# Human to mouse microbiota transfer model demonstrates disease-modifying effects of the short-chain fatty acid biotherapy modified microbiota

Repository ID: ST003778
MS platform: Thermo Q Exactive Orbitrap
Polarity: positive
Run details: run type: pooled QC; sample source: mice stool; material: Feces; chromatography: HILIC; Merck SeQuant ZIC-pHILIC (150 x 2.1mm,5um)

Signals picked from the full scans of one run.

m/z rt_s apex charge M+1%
400.2277 1027 1.6e6 - -
363.1517 1027 1.5e6 - -
263.0876 1028 5.1e6 1 9
319.1312 1028 3.4e6 - -
319.2006 1028 2.8e6 - -
357.1184 1028 2.2e6 1 21
350.1441 1028 1.5e6 - -
257.1500 1028 1.4e6 - -
198.1130 1028 1.2e6 - -
684.2558 1029 5.2e6 - -
421.1927 1029 1.3e6 - -
544.3101 1030 1.3e6 - -
816.2987 1031 2.3e6 - -
369.1780 1031 1.5e6 - -
391.1829 1031 2.7e6 - -
374.1196 1031 1.1e6 - -
293.1712 1032 4.8e6 - -
335.1565 1032 2.8e6 1 15
272.1361 1032 1.4e6 - -
391.1467 1032 1.1e6 - -
689.2106 1033 1.1e6 - -
102.1279 1033 1.1e6 - -
387.1618 1034 1.6e6 - -
402.1627 1035 1.2e6 - -
352.1143 1036 1.5e6 - -
209.1394 1037 1.2e6 2 27
390.1992 1038 2.7e6 - -
326.1445 1038 1.6e6 - -
344.1565 1039 3.3e6 - -
222.1088 1039 3.2e6 - -
453.2065 1039 3.1e6 - -
278.0875 1039 1.2e6 - -
327.1227 1039 1.1e6 - -
365.1675 1040 1.9e6 - -
176.1032 1040 1.3e6 - -
846.3088 1041 2.2e6 1 49
258.0975 1041 1.7e6 - -
425.2141 1043 2.6e6 - -
331.1467 1043 1.2e6 - -
978.3516 1044 1.5e6 1 47
242.1867 1044 1.3e6 - -
400.2078 1045 4.4e6 1 25
422.1705 1045 4.3e6 1 21
277.1757 1045 2.3e6 - -
228.0507 1045 1.1e6 - -
1008.3617 1046 1.3e6 1 54
200.0559 1049 1.1e6 - -
330.0936 1050 2.7e6 - -
404.2145 1051 4.6e6 - -
329.1569 1051 3.0e6 1 17
383.1235 1052 3.4e6 - -
366.1409 1052 3.4e6 - -
160.0972 1052 3.2e6 1 10
386.1916 1052 1.4e6 1 31
299.1722 1053 1.9e6 1 18
346.1767 1054 1.9e6 - -
178.1079 1054 1.6e6 - -
291.1553 1056 5.4e6 1 12
263.1605 1057 5.8e6 - -
277.1036 1057 2.1e6 - -
660.2459 1057 1.4e6 - -
741.2721 1058 1.4e6 - -
438.2085 1059 1.2e6 - -
267.1570 1060 1.4e6 - -
238.0384 1060 1.4e6 - -
181.1339 1060 1.2e6 - -
430.2194 1060 1.1e6 - -
227.1008 1061 2.1e6 - -
235.1292 1063 4.3e6 1 12
741.7742 1064 1.1e6 - -
138.1029 1066 2.6e6 - -
335.1570 1066 2.3e6 1 23
359.2171 1066 1.4e6 1 18
391.1828 1067 2.6e6 - -
268.1751 1069 2.0e6 - -
237.1603 1069 1.6e6 - -
359.1676 1069 1.2e6 - -
260.0534 1070 2.3e6 - -
269.1413 1070 1.5e6 - -
307.1616 1071 2.9e6 1 16
379.1829 1071 1.4e6 1 21
456.2205 1072 5.6e6 1 25
262.1403 1072 1.3e6 - -
249.1448 1074 1.9e6 - -
675.2501 1074 1.1e6 - -
248.0769 1075 2.6e6 - -
228.6142 1076 1.8e6 - -
416.2026 1077 1.7e6 - -
233.1250 1077 1.2e6 - -
351.1764 1078 4.1e6 - -
348.1921 1079 2.3e6 - -
295.2018 1079 1.5e6 - -
148.1534 1080 5.2e6 - -
148.1100 1080 3.3e6 - -
310.0755 1080 1.2e6 - -
148.1174 1081 2.6e6 - -
290.1464 1081 2.5e6 - -
381.1872 1081 1.4e6 - -
264.0717 1081 1.2e6 - -
295.1503 1081 1.1e6 - -
148.1796 1082 1.8e6 - -
149.1310 1083 2.7e6 - -
376.1834 1083 1.6e6 - -
224.1133 1084 5.7e6 - -
294.1815 1084 5.1e6 - -
481.2146 1084 5.0e6 1 28
147.1130 1084 1.4e6 - -
200.1288 1084 1.4e6 - -
307.1772 1084 1.2e6 - -
324.6792 1085 2.6e6 - -
148.1432 1085 4.2e6 - -
148.1495 1085 3.6e6 - -
148.1578 1085 3.3e6 - -
191.1031 1085 1.4e6 - -
97.9914 1088 3.4e6 - -
190.1078 1088 1.6e6 - -
254.1502 1089 2.8e6 - -
148.0876 1089 1.5e6 - -
228.1799 1089 1.4e6 - -
164.0920 1089 1.3e6 - -
220.1548 1090 4.4e6 - -
323.1968 1093 2.1e6 - -
148.1532 1094 3.4e6 - -
146.1655 1094 1.7e6 - -
383.1235 1094 1.4e6 - -
290.1722 1098 1.7e6 - -
323.1601 1098 1.3e6 - -
238.1553 1099 2.5e6 - -
152.1074 1099 1.1e6 - -
359.1545 1101 1.2e6 - -
425.2137 1102 1.5e6 - -
362.1665 1102 1.4e6 - -
245.1559 1106 1.1e6 2 33
267.1565 1110 1.3e6 - -
188.1160 1111 2.2e6 - -
334.1766 1112 1.9e6 - -
280.1766 1112 1.1e6 - -
330.1817 1113 2.2e6 - -
248.1694 1114 1.5e6 - -
97.9914 1114 2.6e6 - -
211.1445 1115 1.6e6 - -
195.1236 1115 1.1e6 - -
92.0707 1117 1.2e6 - -
199.1196 1125 1.3e6 - -
335.1575 1126 1.4e6 - -
376.2162 1126 1.3e6 - -
106.0864 1127 2.0e6 - -
125.0905 1127 1.1e6 - -
241.1551 1131 4.7e6 - -
276.1959 1132 1.4e6 - -
355.2229 1133 4.6e6 1 21
126.0915 1133 1.5e6 - -
143.1182 1134 2.9e6 - -
260.1556 1135 2.5e6 - -
320.1822 1135 1.3e6 - -
279.1708 1136 1.2e6 - -
266.1866 1137 5.5e6 - -
116.0707 1139 2.4e6 - -
193.1341 1140 2.1e6 - -
191.1547 1140 1.1e6 - -
133.0974 1141 5.8e6 - -
293.1711 1141 3.5e6 - -
251.1501 1142 1.3e6 - -
352.1795 1143 1.9e6 - -
171.1132 1144 1.8e6 1 13
137.1076 1144 1.4e6 - -
281.1863 1145 2.5e6 - -
309.1450 1145 1.6e6 - -
279.1556 1148 1.4e6 - -
183.1133 1150 2.7e6 - -
182.1027 1150 1.3e6 - -
251.1759 1151 1.2e6 - -
311.1968 1152 1.5e6 - -
228.1696 1153 1.5e6 - -
97.9914 1155 2.9e6 - -
345.2021 1156 1.5e6 - -
296.1343 1156 1.4e6 - -
346.1763 1157 4.1e6 - -
206.6541 1157 1.3e6 - -
144.9824 1158 1.2e6 - -
206.1523 1160 4.5e6 - -
234.0775 1160 2.8e6 - -
270.1815 1161 1.8e6 - -
388.2076 1161 1.2e6 1 27
157.1338 1162 2.1e6 - -
452.1998 1162 2.1e6 - -
205.1551 1165 1.7e6 - -
250.1653 1165 1.4e6 - -
253.1746 1166 1.5e6 - -
339.1539 1168 1.1e6 - -
319.1618 1170 5.4e6 - -
296.1971 1170 2.1e6 - -
233.1610 1171 3.8e6 1 10
270.6427 1171 1.1e6 - -
354.1551 1173 1.2e6 - -
161.1287 1174 2.1e6 - -
97.9914 1175 3.3e6 - -
167.1182 1176 2.6e6 1 14
236.1499 1177 1.2e6 - -
345.1812 1180 1.7e6 - -
